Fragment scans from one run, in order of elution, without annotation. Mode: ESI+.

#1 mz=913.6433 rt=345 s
184.074|10,
728.559|13,
854.569|7,
855.571|100

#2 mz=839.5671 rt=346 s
184.072|4,
696.505|20,
697.508|23,
698.510|100,
781.553|27

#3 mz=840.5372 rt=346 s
184.073|5,
696.505|3,
697.508|19,
698.509|20,
699.509|64,
781.540|3,
781.565|3,
782.556|38,
840.531|100

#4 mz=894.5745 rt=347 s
695.500|86,
836.514|100,
894.573|80

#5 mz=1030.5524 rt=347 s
195.033|5,
695.501|83,
836.522|100,
1030.551|70

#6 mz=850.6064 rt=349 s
184.073|15,
695.508|12,
792.551|100

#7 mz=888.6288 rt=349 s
184.074|10,
703.556|3,
830.567|100,
888.616|20

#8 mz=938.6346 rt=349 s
184.073|8,
753.570|12,
880.580|100

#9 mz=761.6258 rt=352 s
184.073|28,
703.572|100,
761.625|13

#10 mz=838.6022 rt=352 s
184.073|9,
653.538|7,
696.506|4,
697.515|100,
780.551|78

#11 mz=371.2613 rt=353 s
59.064|24,
88.941|3,
116.969|45,
134.986|4,
161.031|6,
162.949|16,
180.965|4,
195.037|100,
232.986|8,
252.957|9,
264.266|7,
268.945|9,
311.003|23,
311.100|6,
329.007|24,
353.045|8,
354.369|39,
362.261|14,
371.260|13

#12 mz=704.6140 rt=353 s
125.001|3,
184.074|100,
185.077|25,
686.564|6

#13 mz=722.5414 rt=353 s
184.073|100,
385.299|4,
502.510|12,
520.510|24,
693.023|42,
706.546|24

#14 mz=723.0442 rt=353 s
280.264|3,
387.270|8,
693.507|11,
723.047|100

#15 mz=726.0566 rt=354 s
450.300|4,
478.333|6,
531.485|5,
542.489|78,
666.481|100,
667.492|4

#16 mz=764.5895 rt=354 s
184.074|17,
706.536|100,
764.588|15

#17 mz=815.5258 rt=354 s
184.074|17,
672.504|5,
673.510|4,
674.513|22,
756.549|12,
757.554|100,
815.530|30

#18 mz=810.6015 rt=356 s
184.072|9,
341.305|7,
625.516|100,
647.499|7,
669.481|10,
728.518|4,
767.461|5,
810.591|60

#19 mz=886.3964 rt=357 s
341.130|4,
395.236|6,
459.207|5,
633.214|9,
673.245|7,
751.291|16,
791.322|11,
866.580|4,
869.366|100,
870.609|5,
871.045|5,
871.299|10,
871.528|8,
871.750|5,
886.393|8

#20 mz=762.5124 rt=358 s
577.517|100,
621.485|66,
762.513|95

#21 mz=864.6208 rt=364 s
184.074|11,
806.565|100,
864.619|12

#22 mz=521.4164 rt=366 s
121.033|5,
153.054|10,
155.075|4,
181.052|22,
181.068|4,
195.036|14,
199.060|15,
213.075|23,
415.327|7,
433.326|40,
465.359|100

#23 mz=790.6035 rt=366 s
184.074|15,
369.352|7,
649.520|5,
732.553|100,
790.604|23

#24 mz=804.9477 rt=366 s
145.116|44,
184.071|91,
369.336|18,
663.540|47,
732.546|99,
745.487|100

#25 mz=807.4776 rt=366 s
86.098|3,
125.001|7,
184.074|100,
185.077|33,
804.979|13

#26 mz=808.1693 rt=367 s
125.000|5,
184.074|100,
185.077|19,
804.973|4

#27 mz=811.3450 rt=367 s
124.999|5,
184.072|100,
185.075|48,
186.080|39,
187.076|4,
627.528|7,
627.552|5,
630.512|6,
806.564|8,
806.585|8,
807.542|14,
807.580|4,
807.623|6,
808.535|8,
808.569|13,
808.595|5

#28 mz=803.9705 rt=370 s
184.073|58,
185.076|6,
758.568|12,
782.569|86,
783.568|100,
784.582|10

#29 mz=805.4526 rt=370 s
146.981|8,
184.073|63,
185.077|7,
599.509|6,
600.499|11,
621.484|41,
622.488|100,
651.541|6,
745.478|32,
746.478|100,
754.540|6,
755.536|9,
758.567|32,
759.578|53,
760.584|13,
769.476|10,
780.547|8,
782.565|32,
783.576|20,
784.575|21,
785.572|13,
786.575|6

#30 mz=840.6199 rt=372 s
184.074|12,
655.554|5,
782.567|100,
840.619|13

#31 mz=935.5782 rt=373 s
195.034|8,
371.055|6,
389.066|7,
547.520|100,
651.528|3,
741.543|38,
832.579|4,
832.606|4,
935.565|16

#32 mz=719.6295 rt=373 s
184.074|100,
185.077|34,
186.078|13,
701.584|4

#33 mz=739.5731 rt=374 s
184.076|2,
545.497|3,
545.529|1,
547.531|1,
556.505|17,
598.489|2,
680.496|28,
720.557|1,
737.192|1,
739.567|100

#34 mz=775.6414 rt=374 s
184.074|26,
717.588|100,
758.568|5,
775.639|14

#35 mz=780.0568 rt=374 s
184.074|72,
185.076|9,
624.491|7,
624.511|9,
720.546|4,
720.566|4,
721.485|4,
721.551|100,
722.545|4,
758.568|80,
759.570|90,
760.575|35

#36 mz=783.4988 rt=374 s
125.000|5,
184.074|100,
185.076|29,
781.043|9

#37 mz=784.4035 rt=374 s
125.000|4,
184.074|100,
185.077|23,
186.078|6

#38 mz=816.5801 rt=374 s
184.074|14,
758.566|100

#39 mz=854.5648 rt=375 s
281.052|3,
283.049|2,
343.015|3,
355.067|6,
356.070|7,
357.066|11,
358.067|4,
359.066|2,
371.103|4,
372.102|4,
373.097|6,
375.100|2,
431.085|4,
433.084|3,
445.118|2,
447.120|5,
448.118|3,
449.115|3,
671.494|14,
795.484|14,
819.208|11,
854.560|100

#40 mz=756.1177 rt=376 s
184.074|65,
561.533|100,
572.462|37

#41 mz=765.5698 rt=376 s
622.502|3,
623.501|32,
624.504|100,
626.141|5

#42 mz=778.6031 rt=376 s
184.073|24,
623.501|78,
624.504|13,
720.551|100

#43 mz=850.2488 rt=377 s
184.074|2,
223.065|3,
266.998|3,
281.052|8,
297.082|3,
299.064|2,
341.017|10,
355.070|41,
359.027|2,
371.101|30,
415.041|2,
429.087|16,
445.119|18,
503.103|4,
519.135|4,
577.127|3,
665.548|4,
808.580|3,
815.217|13,
850.245|100

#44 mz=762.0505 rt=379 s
124.999|7,
184.073|100,
185.079|58,
186.079|37,
187.079|4,
386.284|7,
600.500|9,
759.110|8

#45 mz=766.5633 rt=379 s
623.501|12,
624.505|19,
625.508|100

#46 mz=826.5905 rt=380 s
170.058|2,
184.073|9,
313.273|2,
341.299|2,
599.504|18,
623.511|2,
627.534|21,
641.543|3,
651.540|11,
652.539|4,
653.513|2,
653.556|2,
653.574|2,
766.566|7,
768.549|18,
769.469|2,
791.517|2,
808.608|3,
809.573|7,
809.618|2,
810.581|2,
826.585|100

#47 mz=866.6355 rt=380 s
184.073|11,
808.582|100,
866.632|15

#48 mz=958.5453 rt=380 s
195.037|12,
623.505|100,
764.519|90,
900.604|5,
958.549|88

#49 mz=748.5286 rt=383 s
184.073|7,
185.076|2,
186.078|1,
292.298|1,
359.258|15,
361.273|11,
388.262|7,
390.277|10,
482.268|1,
484.277|1,
607.507|11,
730.510|1,
748.534|100

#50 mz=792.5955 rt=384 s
184.073|3,
649.517|8,
650.521|17,
651.524|100

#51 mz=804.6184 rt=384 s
184.073|14,
649.521|6,
746.566|100,
804.615|23

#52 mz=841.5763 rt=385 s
656.565|11,
699.531|6,
700.533|100,
783.568|7

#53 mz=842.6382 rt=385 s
184.073|11,
784.582|100,
842.631|18

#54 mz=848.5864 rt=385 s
184.072|11,
649.515|31,
790.563|100,
848.592|58

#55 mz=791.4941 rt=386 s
606.551|3,
649.518|12,
650.520|100

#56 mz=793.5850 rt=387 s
184.073|22,
185.076|3,
650.520|3,
651.523|1,
652.525|9,
734.556|1,
735.572|17,
784.582|5,
785.583|4,
793.588|100

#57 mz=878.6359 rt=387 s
184.073|12,
820.582|100,
878.634|19

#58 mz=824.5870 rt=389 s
184.073|14,
625.519|3,
766.571|100

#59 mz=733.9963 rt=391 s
125.001|3,
184.074|100,
185.077|23,
186.078|9,
715.601|3

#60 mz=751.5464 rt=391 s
184.074|33,
364.265|3,
365.263|7,
366.264|5,
385.273|6,
386.276|16,
387.282|11,
388.281|8,
579.532|100,
609.522|3,
610.515|12,
610.536|5,
734.565|98,
735.579|5,
751.537|94

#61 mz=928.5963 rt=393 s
184.073|11,
734.567|100,
928.591|23

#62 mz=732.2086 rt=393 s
125.000|3,
184.074|100

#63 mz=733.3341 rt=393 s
125.000|4,
184.073|100,
185.077|15

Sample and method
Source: Mus musculus
Sample: genotype: db/m control; health: control; method: positive ion mode; material: Retina
Title: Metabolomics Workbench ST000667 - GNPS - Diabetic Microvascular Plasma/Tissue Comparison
